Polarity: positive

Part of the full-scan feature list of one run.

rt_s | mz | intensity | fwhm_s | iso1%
1035 | 273.167 | 5.4e1 | 18 | -
1035 | 623.443 | 4.0e1 | 4 | -
1035 | 597.615 | 3.9e1 | 16 | -
1035 | 494.468 | 3.8e1 | 7 | -
1035 | 728.679 | 3.7e1 | 5 | -
1035 | 717.708 | 2.3e1 | 6 | -
1035 | 649.631 | 6.9e1 | 6 | -
1035 | 574.528 | 6.3e1 | 26 | -
1035 | 548.516 | 5.7e1 | 27 | -
1035 | 686.657 | 5.6e1 | 15 | -
1035 | 546.505 | 4.8e1 | 4 | -
1035 | 304.971 | 3.0e1 | 3 | -
1035 | 530.844 | 1.9e1 | 7 | -
1036 | 672.636 | 7.2e1 | 8 | -
1036 | 593.573 | 7.2e1 | 14 | -
1036 | 443.325 | 6.1e1 | 12 | -
1036 | 659.616 | 5.6e1 | 4 | -
1036 | 750.727 | 4.2e1 | 7 | -
1036 | 532.484 | 3.6e1 | 14 | -
1036 | 542.568 | 3.3e1 | 6 | -
1036 | 934.541 | 2.5e1 | 5 | -
1036 | 692.680 | 8.4e1 | 9 | -
1036 | 562.531 | 7.8e1 | 43 | -
1036 | 658.630 | 7.4e1 | 5 | -
1036 | 619.586 | 7.0e1 | 11 | -
1036 | 605.569 | 6.2e1 | 7 | -
1036 | 671.622 | 5.3e1 | 12 | -
1036 | 534.499 | 5.0e1 | 20 | -
1036 | 696.666 | 5.0e1 | 4 | -
1036 | 129.989 | 4.9e1 | 17 | -
1036 | 539.535 | 4.1e1 | 14 | -
1036 | 551.538 | 3.5e1 | 5 | -
1036 | 559.490 | 3.5e1 | 12 | -
1036 | 518.464 | 2.9e1 | 10 | -
1036 | 575.420 | 2.6e1 | 3 | -
1037 | 674.656 | 7.7e1 | 6 | -
1037 | 680.659 | 6.8e1 | 4 | -
1037 | 631.586 | 6.6e1 | 7 | -
1037 | 399.312 | 5.6e1 | 12 | -
1037 | 700.669 | 4.5e1 | 7 | -
1037 | 585.506 | 3.7e1 | 3 | -
1037 | 703.695 | 3.7e1 | 9 | -
1037 | 420.320 | 3.5e1 | 4 | -
1037 | 713.654 | 2.7e1 | 5 | -
1037 | 498.894 | 2.7e1 | 4 | -
1037 | 500.513 | 2.0e1 | 4 | -
1037 | 649.642 | 7.7e1 | 10 | -
1037 | 775.537 | 5.8e1 | 5 | -
1037 | 627.556 | 3.9e1 | 3 | -
1038 | 647.619 | 7.8e1 | 24 | -
1038 | 576.545 | 7.8e1 | 36 | -
1038 | 690.672 | 7.5e1 | 11 | -
1038 | 663.659 | 7.3e1 | 4 | -
1038 | 635.625 | 7.1e1 | 21 | -
1038 | 626.586 | 4.9e1 | 6 | -
1038 | 893.481 | 3.6e1 | 7 | -
1038 | 355.288 | 3.5e1 | 4 | -
1038 | 304.978 | 3.4e1 | 4 | -
1038 | 513.525 | 2.2e1 | 7 | -
1038 | 680.682 | 6.4e1 | 6 | -
1038 | 591.565 | 6.2e1 | 3 | -
1038 | 614.554 | 6.1e1 | 14 | -
1038 | 706.685 | 6.1e1 | 6 | -
1038 | 718.713 | 4.8e1 | 5 | -
1038 | 563.530 | 4.6e1 | 4 | -
1038 | 535.502 | 4.4e1 | 14 | -
1038 | 764.723 | 3.4e1 | 5 | -
1039 | 630.589 | 7.6e1 | 15 | -
1039 | 712.666 | 5.0e1 | 12 | -
1039 | 549.521 | 3.9e1 | 4 | -
1039 | 625.648 | 3.8e1 | 6 | -
1039 | 555.564 | 3.6e1 | 16 | -
1039 | 525.515 | 3.2e1 | 12 | -
1039 | 508.942 | 2.1e1 | 3 | -
1039 | 610.628 | 8.6e1 | 3 | -
1039 | 158.966 | 7.4e1 | 13 | -
1039 | 658.618 | 7.2e1 | 22 | -
1039 | 689.653 | 5.0e1 | 4 | -
1039 | 744.718 | 4.9e1 | 4 | -
1039 | 487.364 | 4.4e1 | 13 | -
1039 | 575.518 | 4.4e1 | 7 | -
1039 | 539.529 | 3.9e1 | 4 | -
1039 | 685.625 | 3.7e1 | 8 | -
1039 | 705.712 | 3.0e1 | 4 | -
1040 | 664.672 | 8.2e1 | 3 | -
1040 | 677.662 | 5.6e1 | 13 | -
1040 | 698.638 | 4.6e1 | 5 | -
1040 | 701.659 | 4.5e1 | 4 | -
1040 | 714.677 | 4.5e1 | 6 | -
1040 | 182.192 | 3.4e1 | 3 | -
1040 | 102.090 | 2.5e1 | 20 | -
1040 | 673.889 | 2.2e1 | 4 | -
1040 | 507.457 | 2.1e1 | 6 | -
1040 | 486.505 | 1.9e1 | 10 | -
1040 | 678.670 | 8.2e1 | 7 | -
1040 | 615.558 | 5.7e1 | 10 | -
1040 | 512.515 | 4.5e1 | 10 | -
1040 | 522.503 | 4.5e1 | 7 | -
1040 | 597.612 | 3.9e1 | 4 | -
1040 | 521.476 | 3.4e1 | 11 | -
1040 | 711.664 | 3.1e1 | 4 | -
1040 | 619.436 | 2.9e1 | 5 | -
1040 | 729.679 | 2.8e1 | 6 | -
1040 | 533.458 | 2.5e1 | 5 | -
1041 | 692.683 | 8.4e1 | 7 | -
1041 | 704.690 | 7.3e1 | 10 | -
1041 | 607.596 | 7.3e1 | 7 | -
1041 | 565.548 | 5.2e1 | 26 | -
1041 | 401.940 | 4.0e1 | 3 | -
1041 | 726.675 | 4.0e1 | 9 | -
1041 | 546.497 | 3.7e1 | 8 | -
1041 | 544.488 | 2.8e1 | 11 | -
1041 | 784.734 | 2.7e1 | 5 | -
1041 | 482.471 | 2.6e1 | 10 | 46
1041 | 478.439 | 2.4e1 | 6 | -
1041 | 362.927 | 4.7e1 | 12 | -
1041 | 504.452 | 1.9e1 | 4 | -
1042 | 603.558 | 6.8e1 | 23 | -
1042 | 702.682 | 6.1e1 | 5 | -
1042 | 645.611 | 5.8e1 | 5 | -
1042 | 591.556 | 5.7e1 | 6 | -
1042 | 682.653 | 5.4e1 | 9 | -
1042 | 629.573 | 4.8e1 | 4 | -
1042 | 689.674 | 4.5e1 | 3 | -
1042 | 671.614 | 4.3e1 | 6 | -
1042 | 547.494 | 3.9e1 | 8 | -
1042 | 713.658 | 3.2e1 | 4 | -
1042 | 726.688 | 3.1e1 | 4 | -
1042 | 733.712 | 2.9e1 | 4 | -
1042 | 498.506 | 2.4e1 | 5 | -
1042 | 519.457 | 2.2e1 | 6 | -
1042 | 503.432 | 2.1e1 | 6 | -
1042 | 678.686 | 8.4e1 | 6 | -
1042 | 540.546 | 6.9e1 | 36 | -
1042 | 588.546 | 6.7e1 | 12 | -
1042 | 656.599 | 5.8e1 | 9 | -
1042 | 577.548 | 5.1e1 | 12 | -
1042 | 730.718 | 4.7e1 | 4 | -
1042 | 455.320 | 3.7e1 | 6 | -
1042 | 751.737 | 2.9e1 | 4 | -
1042 | 511.495 | 2.8e1 | 6 | -
1042 | 616.467 | 2.4e1 | 3 | -
1042 | 887.635 | 2.3e1 | 5 | -
1043 | 631.579 | 7.4e1 | 4 | -
1043 | 593.583 | 7.0e1 | 9 | -
1043 | 633.613 | 6.4e1 | 7 | -
1043 | 430.909 | 6.2e1 | 7 | -
1043 | 643.586 | 5.3e1 | 10 | -
1043 | 600.536 | 4.8e1 | 4 | -
1043 | 657.600 | 4.8e1 | 17 | -
1043 | 587.529 | 4.4e1 | 4 | -
1043 | 586.525 | 4.2e1 | 9 | -
1043 | 569.582 | 3.4e1 | 6 | -
1043 | 433.332 | 3.0e1 | 4 | -
1043 | 530.842 | 2.0e1 | 5 | -
1043 | 352.359 | 6.7e1 | 3 | -
1043 | 651.663 | 5.5e1 | 10 | -
1043 | 748.731 | 5.1e1 | 4 | -
1043 | 575.530 | 5.1e1 | 10 | -
1043 | 553.541 | 4.6e1 | 8 | -
1043 | 443.333 | 4.6e1 | 7 | -
1043 | 710.681 | 4.6e1 | 4 | -
1043 | 556.573 | 4.2e1 | 18 | -
1043 | 699.653 | 4.1e1 | 3 | -
1043 | 573.515 | 3.5e1 | 15 | -
1043 | 752.712 | 3.0e1 | 8 | -
1043 | 525.517 | 3.0e1 | 9 | -
1043 | 566.894 | 3.0e1 | 10 | -
1043 | 786.775 | 2.2e1 | 5 | -
1044 | 552.548 | 8.2e1 | 24 | -
1044 | 564.550 | 8.0e1 | 7 | -
1044 | 579.557 | 6.9e1 | 25 | -
1044 | 617.570 | 5.6e1 | 5 | -
1044 | 738.718 | 4.5e1 | 5 | -
1044 | 551.533 | 4.5e1 | 4 | -
1044 | 697.631 | 3.2e1 | 4 | -
1044 | 570.468 | 2.2e1 | 3 | -
1044 | 759.721 | 2.1e1 | 6 | -
1044 | 633.607 | 6.9e1 | 3 | -
1044 | 659.615 | 6.4e1 | 8 | -
1044 | 522.495 | 5.4e1 | 8 | -
1044 | 685.626 | 4.6e1 | 9 | -
1044 | 549.513 | 4.3e1 | 5 | -
1044 | 712.663 | 4.0e1 | 4 | -
1044 | 570.600 | 4.0e1 | 7 | -
1044 | 572.503 | 3.6e1 | 7 | -
1044 | 777.553 | 2.5e1 | 3 | -
1045 | 664.673 | 8.6e1 | 4 | -
1045 | 675.652 | 5.5e1 | 7 | -
1045 | 670.611 | 5.0e1 | 5 | -
1045 | 668.619 | 5.0e1 | 3 | -
1045 | 598.625 | 3.5e1 | 6 | -
1045 | 572.516 | 3.2e1 | 7 | -
1045 | 686.522 | 6.4e1 | 11 | -
1045 | 524.518 | 4.9e1 | 8 | -
1045 | 691.667 | 4.8e1 | 4 | -
1045 | 326.343 | 4.6e1 | 3 | -
1045 | 623.434 | 3.8e1 | 3 | -
1045 | 689.526 | 2.4e1 | 5 | -
1046 | 602.565 | 7.2e1 | 5 | -
